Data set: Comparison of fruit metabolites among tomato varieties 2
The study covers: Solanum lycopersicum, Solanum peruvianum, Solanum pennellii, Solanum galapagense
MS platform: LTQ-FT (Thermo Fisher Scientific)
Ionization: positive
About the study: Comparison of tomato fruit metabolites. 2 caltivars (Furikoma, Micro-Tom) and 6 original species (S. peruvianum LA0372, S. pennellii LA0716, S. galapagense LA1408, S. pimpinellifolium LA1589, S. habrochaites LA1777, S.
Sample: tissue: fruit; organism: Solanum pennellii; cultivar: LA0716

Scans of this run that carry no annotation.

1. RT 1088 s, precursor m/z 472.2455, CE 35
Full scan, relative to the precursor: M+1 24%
dominant [above 50% of base peak]: 455.242 454.253 | intermediate [10-50%]: 401.177 397.185 384.200 383.171 | minor [below 10%]: 456.237 398.199

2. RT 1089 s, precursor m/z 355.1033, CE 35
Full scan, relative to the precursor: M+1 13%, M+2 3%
dominant [above 50% of base peak]: 163.045 | minor [below 10%]: 145.119

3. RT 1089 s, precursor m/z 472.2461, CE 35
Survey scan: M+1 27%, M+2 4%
dominant [above 50% of base peak]: 455.232 454.263 | intermediate [10-50%]: 401.210 397.273 384.152 383.186 | minor [below 10%]: 456.255 398.241 206.147

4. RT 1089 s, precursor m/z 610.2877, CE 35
dominant [above 50% of base peak]: 449.221 398.258 | intermediate [10-50%]: 592.191 578.246 448.236 437.214 397.276 366.236 195.180 | minor [below 10%]: 369.325

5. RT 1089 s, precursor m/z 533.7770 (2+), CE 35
dominant [above 50% of base peak]: 516.231 515.223 | intermediate [10-50%]: 752.220 662.519 636.023 466.579 371.260 351.115 334.398 270.198

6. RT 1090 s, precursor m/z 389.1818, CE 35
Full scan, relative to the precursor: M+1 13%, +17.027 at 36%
dominant [above 50% of base peak]: 372.233 371.239 353.244 | intermediate [10-50%]: 379.996 374.169 367.097 344.987 336.290 327.171 227.231

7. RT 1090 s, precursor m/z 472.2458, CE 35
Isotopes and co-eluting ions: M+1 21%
dominant [above 50% of base peak]: 455.304 454.323 | intermediate [10-50%]: 401.292 397.202 384.280 383.223 | minor [below 10%]: 456.362 400.325 398.272 206.197

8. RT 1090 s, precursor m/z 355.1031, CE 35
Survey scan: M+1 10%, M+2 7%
dominant [above 50% of base peak]: 163.058 | minor [below 10%]: 145.087

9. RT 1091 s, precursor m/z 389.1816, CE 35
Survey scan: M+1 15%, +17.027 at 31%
dominant [above 50% of base peak]: 371.248 | intermediate [10-50%]: 380.051 376.190 372.328 354.394 345.179 307.997 227.214 | minor [below 10%]: 343.374 327.222

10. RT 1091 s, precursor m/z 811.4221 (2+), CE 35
dominant [above 50% of base peak]: 736.920 | intermediate [10-50%]: 1165.548 788.529 680.904 680.240 | minor [below 10%]: 1222.534 1164.553 793.668 722.779 666.157

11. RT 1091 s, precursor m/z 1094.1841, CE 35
dominant [above 50% of base peak]: 1078.249 1076.398 1074.541 | intermediate [10-50%]: 1072.227

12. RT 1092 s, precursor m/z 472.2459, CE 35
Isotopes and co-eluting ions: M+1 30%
dominant [above 50% of base peak]: 455.246 454.257 | intermediate [10-50%]: 401.233 397.220 384.270 383.232 | minor [below 10%]: 456.235 400.312 398.187 206.202

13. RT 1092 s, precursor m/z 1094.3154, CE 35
dominant [above 50% of base peak]: 1076.537 1074.890 1069.572 | intermediate [10-50%]: 1062.952

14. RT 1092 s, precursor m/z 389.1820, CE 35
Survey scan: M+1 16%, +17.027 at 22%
dominant [above 50% of base peak]: 371.182 | intermediate [10-50%]: 380.293 371.935 353.307 331.000 327.299 308.222 307.260 227.257 180.995

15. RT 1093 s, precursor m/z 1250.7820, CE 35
dominant [above 50% of base peak]: 1232.693 1227.353 1226.313 1220.932 1213.526 1208.349 1199.845 1195.055 825.554 | intermediate [10-50%]: 1222.175

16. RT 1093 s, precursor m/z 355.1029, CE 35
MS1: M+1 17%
dominant [above 50% of base peak]: 163.049 | minor [below 10%]: 258.219 145.136

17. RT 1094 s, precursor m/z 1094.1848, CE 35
dominant [above 50% of base peak]: 1078.631 1076.779 | intermediate [10-50%]: 1074.509 1072.542 1056.911

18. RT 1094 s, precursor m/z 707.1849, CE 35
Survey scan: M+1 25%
dominant [above 50% of base peak]: 323.104 | intermediate [10-50%]: 689.287 514.917 497.009 | minor [below 10%]: 688.262 663.314 584.109 514.035 469.392 398.305

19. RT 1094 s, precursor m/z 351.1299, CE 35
dominant [above 50% of base peak]: 342.809 333.116 332.300 | intermediate [10-50%]: 341.671 324.222 288.958 280.282 261.081 245.217 206.891

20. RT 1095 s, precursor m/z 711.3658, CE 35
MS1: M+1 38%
dominant [above 50% of base peak]: 531.289 | intermediate [10-50%]: 693.308 293.268 222.179 | minor [below 10%]: 694.267 547.233 513.326

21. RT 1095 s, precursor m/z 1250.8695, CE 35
dominant [above 50% of base peak]: 1228.047 | intermediate [10-50%]: 1233.745 1232.169 1225.505 1216.680 1206.579 1205.169 1178.379 1174.803 1035.726

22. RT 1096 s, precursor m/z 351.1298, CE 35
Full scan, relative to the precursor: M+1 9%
dominant [above 50% of base peak]: 333.348 | intermediate [10-50%]: 345.425 336.160 330.794 301.352 272.933 245.309 240.824 236.226 183.074

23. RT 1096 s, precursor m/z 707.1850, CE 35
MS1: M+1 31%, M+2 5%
dominant [above 50% of base peak]: 323.055 | intermediate [10-50%]: 689.516 514.743 497.120 | minor [below 10%]: 688.783 663.341 295.029 249.144

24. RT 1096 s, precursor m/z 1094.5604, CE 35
dominant [above 50% of base peak]: 1074.070 1067.738 | intermediate [10-50%]: 1076.086 1072.430 1066.087 1058.946 | minor [below 10%]: 1064.879 1063.625 817.407 401.431

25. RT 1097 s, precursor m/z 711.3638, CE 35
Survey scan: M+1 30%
dominant [above 50% of base peak]: 531.352 293.243 | intermediate [10-50%]: 693.378 222.094 | minor [below 10%]: 694.394 547.277 529.563 513.375 309.322

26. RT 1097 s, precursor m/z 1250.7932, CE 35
dominant [above 50% of base peak]: 1234.540 1225.943 1223.840 1221.844 1221.073 1211.985 1189.408 1182.358 1155.391 | intermediate [10-50%]: 1206.990

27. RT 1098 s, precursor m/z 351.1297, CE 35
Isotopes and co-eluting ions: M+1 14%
dominant [above 50% of base peak]: 332.994 | intermediate [10-50%]: 342.784 341.704 305.202 270.720 249.079 206.157 188.206 175.102 112.839

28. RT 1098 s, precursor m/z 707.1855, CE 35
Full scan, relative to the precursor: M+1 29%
dominant [above 50% of base peak]: 323.056 | intermediate [10-50%]: 689.335 514.762 497.075 | minor [below 10%]: 690.381 688.414 663.396 295.021 277.164

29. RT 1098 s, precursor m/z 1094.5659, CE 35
dominant [above 50% of base peak]: 1078.048 | intermediate [10-50%]: 1076.250 1073.811 1072.510 1064.793

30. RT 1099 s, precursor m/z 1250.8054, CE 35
dominant [above 50% of base peak]: 1227.608 1225.537 1219.465 | intermediate [10-50%]: 1232.411 1230.480 1224.595 1214.059 1208.344 1200.046 1183.573
